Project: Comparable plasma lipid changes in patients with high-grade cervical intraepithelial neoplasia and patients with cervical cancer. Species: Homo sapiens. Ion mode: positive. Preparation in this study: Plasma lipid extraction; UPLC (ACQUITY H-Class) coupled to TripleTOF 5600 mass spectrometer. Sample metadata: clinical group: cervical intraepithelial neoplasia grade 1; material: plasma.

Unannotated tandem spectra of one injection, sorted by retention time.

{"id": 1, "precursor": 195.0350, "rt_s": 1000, "peak_list": [[73.048,32],[89.058,100],[89.066,65],[120.978,65],[133.082,65],[177.113,65]]}

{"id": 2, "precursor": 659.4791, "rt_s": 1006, "peak_list": [[659.258,50],[659.269,37],[659.276,100],[659.283,81],[659.294,63],[659.302,57],[659.399,26],[659.414,31],[659.450,31],[659.472,63],[659.483,94],[659.497,94],[659.508,81],[659.526,63],[659.614,37]]}

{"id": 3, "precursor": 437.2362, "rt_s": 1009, "peak_list": [[181.019,13],[377.129,16],[377.151,6],[377.187,9],[377.203,16],[437.237,100]]}

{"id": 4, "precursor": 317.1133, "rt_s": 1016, "peak_list": [[256.970,15],[317.109,80],[317.114,100]]}

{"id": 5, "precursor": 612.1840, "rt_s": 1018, "peak_list": [[357.069,14],[612.185,100]]}

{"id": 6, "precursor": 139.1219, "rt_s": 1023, "peak_list": [[80.055,4],[94.064,4],[96.057,4],[96.929,4],[97.064,4],[97.075,8],[97.079,8],[97.082,12],[97.098,4],[97.987,4],[98.098,4],[100.990,4],[110.082,8],[120.967,4],[121.056,4],[121.099,4],[122.092,4],[122.983,4],[123.975,4],[139.119,40],[139.123,100],[139.126,36]]}

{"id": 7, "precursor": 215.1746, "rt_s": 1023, "peak_list": [[59.061,100],[59.067,86],[98.981,28],[127.107,28],[156.944,28],[156.948,72],[156.953,44],[157.026,28],[173.099,28],[173.123,28],[215.175,44]]}

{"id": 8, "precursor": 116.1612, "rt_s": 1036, "peak_list": [[72.082,5],[74.098,100]]}

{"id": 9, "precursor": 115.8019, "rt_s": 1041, "peak_list": [[72.085,6],[74.098,100]]}

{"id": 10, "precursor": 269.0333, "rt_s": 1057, "peak_list": [[104.991,33],[104.994,43],[105.028,25],[186.987,33],[186.990,51],[186.996,100],[187.000,100],[251.967,33],[269.033,59]]}

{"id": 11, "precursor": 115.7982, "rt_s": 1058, "peak_list": [[72.081,6],[74.098,100]]}

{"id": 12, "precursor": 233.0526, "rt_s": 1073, "peak_list": [[114.984,10],[132.000,10],[156.002,10],[173.026,21],[173.029,100],[173.037,58],[175.001,21],[189.036,10],[233.050,58],[233.055,69]]}

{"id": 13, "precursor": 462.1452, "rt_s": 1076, "peak_list": [[147.064,8],[341.014,16],[341.019,20],[429.074,16],[429.086,32],[445.111,68],[445.119,68],[445.137,36],[445.146,24],[462.142,56],[462.148,100]]}

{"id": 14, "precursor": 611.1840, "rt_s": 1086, "peak_list": [[128.952,5],[221.082,5],[281.044,5],[340.878,5],[355.067,5],[356.063,17],[356.082,11],[358.678,5],[372.090,5],[380.865,11],[423.194,5],[424.858,5],[611.183,78],[611.190,100]]}

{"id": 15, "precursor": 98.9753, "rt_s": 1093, "peak_list": [[54.988,13],[58.066,13],[58.071,17],[58.076,8],[72.047,13],[82.068,9],[98.974,78],[98.978,100]]}

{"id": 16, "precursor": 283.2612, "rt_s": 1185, "peak_list": [[89.058,50],[89.063,100],[133.080,50],[159.122,50],[173.132,50],[177.103,50],[198.121,50],[238.998,50]]}
